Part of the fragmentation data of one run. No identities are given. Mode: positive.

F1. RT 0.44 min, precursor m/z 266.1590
121.0843 (1.00)
120.0809 (0.86)
266.1572 (0.17)
167.0900 (0.13)
221.1647 (0.09)
166.0862 (0.08)
177.1385 (0.06)
220.1527 (0.06)
163.1228 (0.05)
122.0714 (0.05)
84.0813 (0.04)
137.1073 (0.04)
86.0969 (0.03)
123.0748 (0.03)
118.0865 (0.03)
110.0715 (0.03)
129.1023 (0.02)
104.0579 (0.02)
103.0546 (0.02)
144.0479 (0.02)
119.0898 (0.01)
249.1333 (0.01)
86.0605 (0.01)
207.1123 (0.01)

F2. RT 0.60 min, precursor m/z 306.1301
283.1149 (1.00)
301.1252 (0.42)
273.1306 (0.23)
259.9644 (0.22)
255.1199 (0.12)
287.9597 (0.10)
179.1181 (0.10)
241.9538 (0.10)
216.9507 (0.08)
237.1087 (0.07)
234.9613 (0.07)
265.1032 (0.05)
84.9602 (0.05)
218.9836 (0.04)
132.9028 (0.04)
264.8933 (0.04)
84.0815 (0.03)
86.0969 (0.03)
86.0606 (0.03)
240.1084 (0.03)
277.9757 (0.03)
120.0809 (0.03)
127.0866 (0.03)
306.1271 (0.02)
232.9290 (0.02)
247.0937 (0.02)
110.0720 (0.01)
219.9856 (0.01)

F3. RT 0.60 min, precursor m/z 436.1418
218.9837 (1.00)
413.1246 (0.86)
385.1312 (0.63)
220.9813 (0.25)
200.9730 (0.14)
190.9888 (0.10)
234.9614 (0.06)
216.9508 (0.06)
219.9852 (0.04)
362.2819 (0.04)
202.9707 (0.04)
86.0606 (0.03)
395.1238 (0.03)
395.0754 (0.02)
192.9866 (0.02)
367.0811 (0.02)
134.9988 (0.02)
436.1403 (0.02)
84.9603 (0.02)
86.0970 (0.02)
232.9282 (0.02)
162.9934 (0.02)
317.1561 (0.02)
241.9999 (0.01)
374.9437 (0.01)
127.0863 (0.01)
172.9783 (0.01)
357.1381 (0.01)

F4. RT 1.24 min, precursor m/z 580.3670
171.1491 (1.00)
199.1440 (0.95)
120.0809 (0.29)
264.1421 (0.15)
316.2230 (0.13)
265.1514 (0.13)
217.1545 (0.12)
263.1389 (0.11)
118.0864 (0.04)
219.1494 (0.02)
86.0969 (0.02)
286.1755 (0.01)
127.0866 (0.01)
155.0813 (0.01)
86.0604 (0.01)
183.1491 (0.01)
200.1478 (0.01)
116.0710 (0.01)

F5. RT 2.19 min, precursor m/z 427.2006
234.1599 (1.00)
181.0970 (0.59)
262.1548 (0.39)
163.0861 (0.05)
427.2002 (0.03)

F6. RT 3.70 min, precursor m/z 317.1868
220.1333 (1.00)
174.1278 (0.23)
317.1859 (0.11)
120.0810 (0.06)
86.0970 (0.02)

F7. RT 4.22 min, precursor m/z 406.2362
406.2356 (1.00)
293.1472 (0.93)
180.0632 (0.39)
335.1577 (0.09)
247.1434 (0.08)
307.1643 (0.07)
222.0736 (0.07)
289.1521 (0.06)
120.0810 (0.04)
86.0970 (0.04)
275.1378 (0.03)
194.0787 (0.03)
307.1290 (0.02)
177.0659 (0.02)
261.1583 (0.01)
178.0709 (0.01)
84.0813 (0.01)
261.0999 (0.01)
292.1653 (0.01)
264.1715 (0.01)
149.0710 (0.01)
316.1522 (0.01)
115.0871 (0.01)
275.1058 (0.01)
244.1143 (0.01)
263.1384 (0.01)
116.0703 (0.01)
360.2319 (0.01)

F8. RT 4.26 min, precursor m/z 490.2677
232.1081 (1.00)
163.0502 (0.39)
331.1762 (0.32)
359.1711 (0.19)
490.2663 (0.14)
181.0607 (0.13)
135.0553 (0.13)
86.0969 (0.04)
169.1335 (0.04)
260.1033 (0.04)
107.0607 (0.03)
120.0810 (0.03)
212.1036 (0.02)
167.1180 (0.02)
197.1286 (0.02)
472.2563 (0.02)
263.1384 (0.01)
84.0814 (0.01)
136.0757 (0.01)
345.1926 (0.01)

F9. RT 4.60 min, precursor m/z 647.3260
335.1579 (1.00)
222.0737 (0.26)
236.0895 (0.11)
86.0970 (0.11)
132.1020 (0.05)
120.0809 (0.04)
341.1467 (0.03)
166.0862 (0.03)
86.0606 (0.02)
170.1175 (0.01)
216.1021 (0.01)
295.1637 (0.01)
116.0711 (0.01)
229.1556 (0.01)
263.1387 (0.01)
207.1127 (0.01)

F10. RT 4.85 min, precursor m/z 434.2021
388.1978 (1.00)
274.1298 (0.66)
342.1925 (0.44)
434.2018 (0.39)
320.1352 (0.35)
206.0673 (0.23)
207.0513 (0.09)
231.1242 (0.09)
275.1136 (0.06)
256.1193 (0.05)
321.1456 (0.05)
164.0454 (0.05)
257.1032 (0.04)
86.0970 (0.04)
239.0925 (0.03)
136.0506 (0.03)
324.1820 (0.03)
163.0615 (0.03)
229.1086 (0.02)
175.0615 (0.02)
303.1079 (0.02)
222.0737 (0.02)
370.1869 (0.02)
335.1583 (0.02)
188.0567 (0.02)
180.0404 (0.02)
120.0558 (0.02)
275.1750 (0.01)

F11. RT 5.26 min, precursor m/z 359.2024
177.0884 (1.00)
207.0990 (0.40)
200.1072 (0.12)
283.1514 (0.05)
86.0970 (0.05)
166.0863 (0.05)
272.1686 (0.04)
214.1229 (0.04)
172.0971 (0.03)
195.1497 (0.03)
253.1402 (0.03)
298.1755 (0.03)
200.0914 (0.02)
132.1022 (0.02)
228.1015 (0.02)
313.1556 (0.02)
252.1704 (0.02)
166.1228 (0.02)
182.1175 (0.02)
84.0814 (0.02)
142.0864 (0.02)
271.1658 (0.01)
259.1165 (0.01)
242.1577 (0.01)
246.1492 (0.01)
200.1280 (0.01)
129.1023 (0.01)
329.1925 (0.01)

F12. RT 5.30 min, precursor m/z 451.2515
177.0883 (1.00)
207.0989 (0.72)
283.1512 (0.37)
407.2264 (0.23)
451.2523 (0.20)
264.1684 (0.10)
267.1200 (0.08)
352.1865 (0.07)
253.1407 (0.07)
153.0998 (0.07)
329.1932 (0.06)
301.1618 (0.05)
139.0842 (0.04)
308.1577 (0.04)
86.0969 (0.03)
338.1692 (0.03)
377.2144 (0.03)
237.1094 (0.02)
193.1192 (0.02)
221.1283 (0.02)
235.1413 (0.02)
359.2040 (0.02)
269.1357 (0.02)
308.1946 (0.02)
250.1522 (0.02)
150.0525 (0.01)
223.1292 (0.01)
179.1179 (0.01)

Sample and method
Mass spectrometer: Q Exactive
Preparation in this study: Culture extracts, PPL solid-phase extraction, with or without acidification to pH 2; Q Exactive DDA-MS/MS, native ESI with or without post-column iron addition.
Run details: medium: iron-free medium; run type: medium control; extract: PPL SPE, not acidified
Data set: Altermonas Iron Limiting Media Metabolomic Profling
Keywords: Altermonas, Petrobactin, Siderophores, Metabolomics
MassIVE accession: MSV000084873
